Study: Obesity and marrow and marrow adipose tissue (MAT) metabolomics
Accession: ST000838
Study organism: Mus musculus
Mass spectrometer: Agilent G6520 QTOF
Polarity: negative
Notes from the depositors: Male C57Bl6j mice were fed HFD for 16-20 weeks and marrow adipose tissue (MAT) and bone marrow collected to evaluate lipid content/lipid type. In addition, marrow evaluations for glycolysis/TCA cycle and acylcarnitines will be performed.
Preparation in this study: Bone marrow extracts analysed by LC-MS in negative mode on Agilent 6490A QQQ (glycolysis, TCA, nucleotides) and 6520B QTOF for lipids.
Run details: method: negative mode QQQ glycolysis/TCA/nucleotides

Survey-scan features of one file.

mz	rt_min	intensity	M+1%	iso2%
671.887	7.87	2.3e3	-	-
693.871	7.87	2.2e3	-	-
1022.742	7.87	2.2e3	85	95
975.771	7.87	2.0e3	94	-
886.806	7.87	2.0e3	-	-
876.809	7.87	1.9e3	-	-
1068.721	7.87	1.9e3	-	-
900.800	7.87	1.9e3	-	-
842.823	7.87	1.9e3	-	-
769.857	7.87	1.8e3	-	-
1144.695	7.87	1.7e3	-	-
1142.680	7.87	1.7e3	-	-
944.789	7.87	1.7e3	-	-
1020.729	7.87	1.7e3	-	-
1090.706	7.87	1.6e3	-	-
881.791	7.87	1.6e3	-	-
866.815	7.87	1.6e3	-	-
844.896	7.89	4.8e3	-	-
647.888	7.89	2.7e3	-	-
659.895	7.89	2.6e3	-	-
640.875	7.89	2.5e3	-	-
724.874	7.89	2.3e3	-	-
820.993	7.89	2.1e3	-	-
740.873	7.89	2.1e3	-	-
796.844	7.89	2.1e3	-	-
718.851	7.89	2.1e3	-	-
894.795	7.89	2.0e3	-	-
812.825	7.89	2.0e3	-	-
815.849	7.89	1.9e3	-	-
664.874	7.89	1.9e3	-	-
766.836	7.89	1.9e3	-	-
1105.700	7.89	1.8e3	-	-
1088.713	7.89	1.8e3	-	-
1002.752	7.89	1.8e3	-	-
782.850	7.89	1.8e3	-	-
862.838	7.89	1.8e3	-	-
823.834	7.89	1.8e3	-	-
936.777	7.89	1.7e3	-	-
1112.701	7.89	1.7e3	-	-
965.760	7.89	1.7e3	-	-
826.895	7.90	5.2e3	-	-
868.877	7.90	5.1e3	-	-
802.920	7.90	4.9e3	-	-
510.935	7.90	4.0e3	-	-
850.855	7.90	3.7e3	-	-
950.854	7.90	3.5e3	-	-
745.884	7.90	3.0e3	-	-
670.846	7.90	3.0e3	-	-
974.812	7.90	3.0e3	-	-
721.895	7.90	2.8e3	-	-
860.856	7.90	2.8e3	-	-
682.869	7.90	2.5e3	-	-
922.784	7.90	2.4e3	-	-
1014.787	7.90	2.4e3	-	-
774.863	7.90	2.4e3	-	-
880.826	7.90	2.2e3	-	-
678.881	7.90	2.2e3	-	-
1016.751	7.90	2.1e3	-	-
1004.740	7.90	2.1e3	-	-
729.871	7.90	2.1e3	-	-
870.813	7.90	2.1e3	-	-
827.858	7.90	2.1e3	-	-
788.838	7.90	2.1e3	-	-
623.908	7.90	2.0e3	-	-
1088.697	7.90	2.0e3	-	-
741.875	7.90	2.0e3	-	-
918.785	7.90	2.0e3	-	-
824.798	7.90	2.0e3	-	-
1040.741	7.90	1.9e3	-	-
748.867	7.90	1.9e3	-	-
957.776	7.90	1.9e3	-	-
742.850	7.90	1.9e3	-	-
1124.686	7.90	1.9e3	-	-
1038.768	7.90	1.8e3	-	-
1076.709	7.90	1.8e3	-	-
1136.692	7.90	1.7e3	-	-
1160.680	7.90	1.7e3	-	-
1100.713	7.90	1.7e3	-	-
892.843	7.92	4.1e3	-	-
932.844	7.92	3.3e3	-	-
820.895	7.92	3.1e3	-	-
651.890	7.92	2.5e3	-	-
934.778	7.92	2.4e3	-	-
657.891	7.92	2.1e3	-	-
760.864	7.92	2.0e3	-	-
906.771	7.92	2.0e3	-	-
217.033	7.92	1.8e3	-	-
677.871	7.92	1.8e3	-	-
710.848	7.93	3.0e3	-	-
736.862	7.93	2.4e3	-	-
1134.690	7.93	2.2e3	-	-
992.756	7.93	2.2e3	-	-
1000.744	7.93	2.1e3	-	-
1106.684	7.93	2.0e3	-	-
1176.668	7.93	2.0e3	-	-
642.879	7.93	1.9e3	-	-
1062.726	7.93	1.9e3	-	-
1130.696	7.93	1.9e3	-	-
795.828	7.93	1.9e3	-	-
839.841	7.93	1.8e3	-	-
989.735	7.93	1.8e3	-	-
770.847	7.93	1.8e3	-	-
702.851	7.93	1.8e3	-	-
1194.655	7.93	1.7e3	-	-
960.759	7.93	1.7e3	-	-
628.856	7.95	2.9e3	-	-
716.899	7.95	2.7e3	-	-
698.869	7.95	2.5e3	-	-
964.746	7.95	2.2e3	-	-
869.845	7.95	2.2e3	-	-
700.871	7.95	2.2e3	-	-
658.888	7.95	2.2e3	-	-
1104.707	7.95	2.1e3	-	-
668.874	7.95	2.1e3	-	-
806.835	7.95	2.0e3	-	-
924.786	7.95	1.9e3	-	-
846.801	7.95	1.9e3	-	-
1072.731	7.95	1.8e3	-	-
1186.674	7.95	1.8e3	-	-
953.767	7.95	1.7e3	-	-
921.799	7.95	1.7e3	-	-
551.949	7.95	1.7e3	-	-
1066.702	7.95	1.7e3	-	-
987.747	7.95	1.6e3	-	-
388.941	7.97	5.0e3	-	-
411.991	7.97	4.6e3	-	-
172.958	7.97	3.2e3	-	-
232.925	7.97	2.7e3	-	-
753.850	7.97	2.2e3	-	-
730.846	7.97	2.2e3	-	-
958.745	7.97	2.0e3	-	-
784.839	7.97	1.9e3	-	-
822.829	7.97	1.8e3	-	-
618.895	7.97	1.8e3	-	-
848.793	7.97	1.8e3	-	-
1148.669	7.97	1.8e3	-	-
789.844	7.97	1.8e3	-	-
972.731	7.97	1.7e3	-	-
893.803	7.97	1.7e3	-	-
998.771	7.98	2.7e3	-	-
1028.719	7.98	2.3e3	-	-
652.858	7.98	2.1e3	-	-
575.904	7.98	2.0e3	-	-
1158.666	7.98	1.9e3	-	-
659.880	7.98	1.9e3	-	-
872.773	7.98	1.9e3	-	-
493.994	8.00	3.9e3	-	-
792.822	8.00	3.4e3	-	-
828.826	8.00	2.7e3	-	-
1018.729	8.00	2.1e3	-	-
296.928	8.00	2.0e3	-	-
1154.668	8.00	1.9e3	-	-
1016.717	8.00	1.9e3	-	-
286.904	8.00	1.9e3	-	-
1050.712	8.00	1.8e3	-	-
976.741	8.00	1.8e3	-	-
1060.691	8.00	1.8e3	-	-
1096.696	8.00	1.8e3	-	-
871.799	8.00	1.8e3	-	-
981.744	8.00	1.7e3	-	-
884.856	8.02	2.9e3	-	-
1080.721	8.02	1.9e3	-	-
912.771	8.02	1.9e3	88	-
764.841	8.02	1.9e3	-	-
780.842	8.02	1.9e3	-	-
994.721	8.02	1.8e3	88	-
916.797	8.03	2.9e3	-	-
930.727	8.03	2.6e3	-	-
746.842	8.03	2.4e3	-	-
806.823	8.03	2.1e3	-	-
1040.693	8.03	2.1e3	-	-
623.899	8.03	2.0e3	-	-
1112.680	8.03	2.0e3	-	-
1186.642	8.03	2.0e3	-	-
835.808	8.03	1.7e3	-	-
895.776	8.03	1.6e3	-	-
640.862	8.05	3.0e3	-	-
1022.727	8.05	2.5e3	-	-
678.872	8.05	2.3e3	-	-
745.875	8.05	2.3e3	-	-
754.859	8.05	2.3e3	-	-
788.824	8.05	2.2e3	-	-
980.745	8.05	2.2e3	-	-
900.773	8.05	1.9e3	-	-
1122.681	8.05	1.8e3	-	-
977.740	8.05	1.6e3	-	-
742.835	8.05	1.6e3	-	-
890.755	8.05	1.6e3	-	-
1184.621	8.05	1.6e3	-	-
768.862	8.07	4.6e3	-	-
610.893	8.07	2.8e3	-	-
734.821	8.07	2.6e3	-	-
998.757	8.07	2.5e3	-	-
369.982	8.07	2.4e3	-	-
956.785	8.07	2.3e3	-	-
804.830	8.07	2.2e3	-	-
1052.687	8.07	2.2e3	-	-
1130.657	8.07	2.1e3	-	-
970.723	8.07	2.1e3	-	-
654.869	8.07	2.0e3	-	-
1000.717	8.07	2.0e3	-	-
664.861	8.07	1.9e3	-	-
839.820	8.07	1.8e3	-	-
1140.658	8.07	1.7e3	-	-
863.797	8.07	1.7e3	-	-
693.858	8.07	1.6e3	-	-
662.902	8.08	6.3e3	-	-
744.899	8.08	6.1e3	-	-
810.866	8.08	5.7e3	-	-
686.865	8.08	5.0e3	-	-
710.829	8.08	3.6e3	-	-
628.844	8.08	3.2e3	-	-
776.802	8.08	2.8e3	-	-
1134.650	8.08	2.6e3	-	-
964.725	8.08	2.6e3	-	-
1028.695	8.08	2.6e3	-	-
946.737	8.08	2.5e3	-	-
648.872	8.08	2.4e3	-	-
630.885	8.08	2.3e3	-	-
1094.679	8.08	2.3e3	72	-
936.737	8.08	2.2e3	-	-
1177.626	8.08	2.1e3	-	-
682.844	8.08	2.0e3	-	-
978.714	8.08	1.9e3	-	-
1146.644	8.08	1.9e3	-	-
830.817	8.08	1.8e3	-	-
917.766	8.08	1.8e3	-	-
912.751	8.08	1.8e3	91	82
1188.624	8.08	1.8e3	84	-
226.037	8.08	1.7e3	-	-
1082.675	8.08	1.7e3	-	-
807.802	8.08	1.6e3	-	-
1087.680	8.08	1.6e3	-	-
728.872	8.10	6.5e3	-	-
720.923	8.10	5.1e3	-	-
906.739	8.10	2.5e3	-	-
1042.684	8.10	2.1e3	-	-
1072.687	8.10	2.0e3	-	-
760.857	8.10	1.9e3	-	-
883.773	8.10	1.9e3	-	-
1078.688	8.10	1.9e3	-	-
800.779	8.10	1.9e3	-	-
984.709	8.10	1.9e3	-	-
996.703	8.10	1.8e3	-	-
1136.656	8.10	1.8e3	-	-
518.867	8.10	1.7e3	-	-
1037.682	8.10	1.6e3	-	-
253.028	8.10	1.6e3	-	-
1102.664	8.10	1.6e3	-	-
580.905	8.12	6.4e3	31	-
828.818	8.12	2.5e3	-	-
517.954	8.12	2.5e3	-	-
1064.688	8.12	2.1e3	-	-
238.968	8.12	2.0e3	-	-
688.861	8.12	1.9e3	-	-
1170.640	8.12	1.9e3	-	-
976.727	8.12	1.8e3	-	-
1172.650	8.12	1.8e3	-	-
835.797	8.12	1.8e3	-	-
1132.652	8.12	1.8e3	-	-
1074.688	8.12	1.6e3	104	-
604.868	8.13	4.2e3	-	-
670.835	8.13	4.2e3	-	-
663.895	8.13	2.5e3	-	-
828.804	8.13	2.5e3	-	-
864.744	8.13	2.1e3	-	-
876.764	8.13	2.1e3	-	-
934.756	8.13	2.1e3	-	-
1110.680	8.13	2.1e3	-	-
928.758	8.13	2.1e3	-	-
952.735	8.13	1.9e3	-	-
924.758	8.13	1.9e3	-	-
1119.657	8.13	1.8e3	-	-
1192.634	8.13	1.8e3	-	-
1148.652	8.13	1.7e3	-	-
1044.687	8.13	1.6e3	-	-
752.829	8.15	3.9e3	-	-
858.775	8.15	2.9e3	64	-
908.850	8.15	2.9e3	-	-
1176.634	8.15	2.8e3	52	-
922.748	8.15	2.5e3	-	-
940.750	8.15	2.3e3	-	-
1024.686	8.15	2.2e3	-	-
651.896	8.15	2.1e3	-	-
1058.700	8.15	2.0e3	-	-
918.730	8.15	1.9e3	-	-
1116.663	8.15	1.8e3	-	-
1054.681	8.15	1.7e3	-	-
534.894	8.17	2.3e3	-	-
1090.664	8.17	1.9e3	-	-
806.809	8.17	1.8e3	-	-
1124.663	8.17	1.7e3	-	-
168.077	8.18	4.0e3	-	-
1176.652	8.18	2.5e3	58	-
745.870	8.18	2.3e3	-	-
970.704	8.18	2.3e3	-	-
702.843	8.18	1.9e3	-	-
1172.630	8.18	1.8e3	-	-
1016.724	8.18	1.8e3	-	-
888.767	8.18	1.6e3	-	-
734.827	8.20	2.5e3	-	-
557.939	8.20	2.4e3	-	-
884.840	8.20	2.3e3	-	-
1100.662	8.20	2.0e3	-	-
575.905	8.20	1.8e3	-	-
1050.676	8.20	1.8e3	-	-
954.728	8.20	1.8e3	-	-
1018.703	8.20	1.8e3	-	-
1084.669	8.20	1.6e3	-	-
762.903	8.22	4.6e3	-	-
844.859	8.22	3.4e3	-	-
950.838	8.22	2.4e3	-	-
1022.715	8.22	2.3e3	-	-
942.728	8.22	2.2e3	-	-
1104.683	8.22	2.1e3	-	-
982.713	8.22	2.1e3	-	-
1036.683	8.22	2.0e3	-	-
718.770	8.22	1.9e3	-	-
1188.608	8.22	1.9e3	-	-
154.946	8.22	1.9e3	-	-
1162.623	8.22	1.8e3	-	-
765.851	8.22	1.8e3	-	-
581.902	8.22	1.7e3	-	-
486.971	8.22	1.7e3	-	-
1098.673	8.22	1.7e3	-	-
533.986	8.23	3.3e3	-	-
882.755	8.23	3.2e3	51	-
247.985	8.23	2.5e3	-	-
681.862	8.23	2.1e3	-	-
980.728	8.23	2.0e3	-	-
910.770	8.23	2.0e3	-	-
958.719	8.23	1.9e3	-	-
812.807	8.23	1.8e3	-	-
978.718	8.23	1.8e3	-	-
794.826	8.23	1.8e3	-	-
1160.636	8.23	1.7e3	-	-
872.758	8.23	1.6e3	-	-
105.019	8.25	5.2e3	-	-
639.904	8.25	2.5e3	-	-
1158.633	8.25	2.1e3	-	-
926.817	8.25	2.1e3	-	-
754.835	8.25	2.1e3	-	-
904.789	8.25	1.8e3	-	-
847.802	8.25	1.6e3	-	-
1018.719	8.25	1.6e3	-	-
710.820	8.27	3.5e3	-	-
798.853	8.27	1.9e3	-	-
1153.637	8.27	1.8e3	-	-
741.866	8.27	1.8e3	-	-
1010.729	8.27	1.8e3	-	-
822.817	8.27	1.7e3	-	-
1020.693	8.27	1.6e3	-	-
654.875	8.27	1.6e3	-	-
762.950	8.28	3.9e3	-	-
628.846	8.28	3.0e3	-	-
1152.647	8.28	2.7e3	-	-
874.801	8.28	2.6e3	-	-
916.774	8.28	2.6e3	-	-
844.957	8.28	2.6e3	-	-
966.740	8.28	2.2e3	-	-
942.750	8.28	2.1e3	-	-
716.895	8.28	2.0e3	-	-
658.883	8.28	1.9e3	-	-
1076.665	8.28	1.9e3	-	-
1112.667	8.28	1.9e3	-	-
624.859	8.28	1.9e3	-	-
774.849	8.28	1.8e3	-	-
1023.709	8.28	1.6e3	-	-
886.790	8.28	1.6e3	-	-
906.732	8.30	2.4e3	-	-
596.876	8.30	2.2e3	-	-
557.933	8.30	2.2e3	-	-
652.846	8.30	2.0e3	-	-
948.743	8.30	1.9e3	-	-
1108.637	8.30	1.8e3	-	-
253.218	8.30	1.8e3	-	-
936.743	8.30	1.7e3	-	-
282.975	8.30	1.7e3	-	-
668.876	8.30	1.7e3	-	-
1010.713	8.30	1.6e3	-	-
1138.643	8.30	1.6e3	-	-
868.861	8.32	3.3e3	-	-
988.720	8.32	2.8e3	-	-
651.885	8.32	2.2e3	-	-
618.880	8.32	2.0e3	-	-
1196.609	8.32	1.8e3	-	-
508.855	8.32	1.7e3	-	-
830.802	8.32	1.6e3	-	-
816.788	8.33	2.7e3	-	-
922.736	8.33	2.3e3	-	-
994.692	8.33	1.9e3	-	-
880.800	8.33	1.8e3	-	-
794.809	8.33	1.8e3	-	-
195.052	8.33	1.8e3	-	-
827.846	8.33	1.7e3	-	-
917.767	8.33	1.7e3	-	-
1071.694	8.33	1.7e3	-	-
492.824	8.33	1.7e3	-	-
1148.636	8.33	1.7e3	-	-
1095.656	8.33	1.6e3	104	-
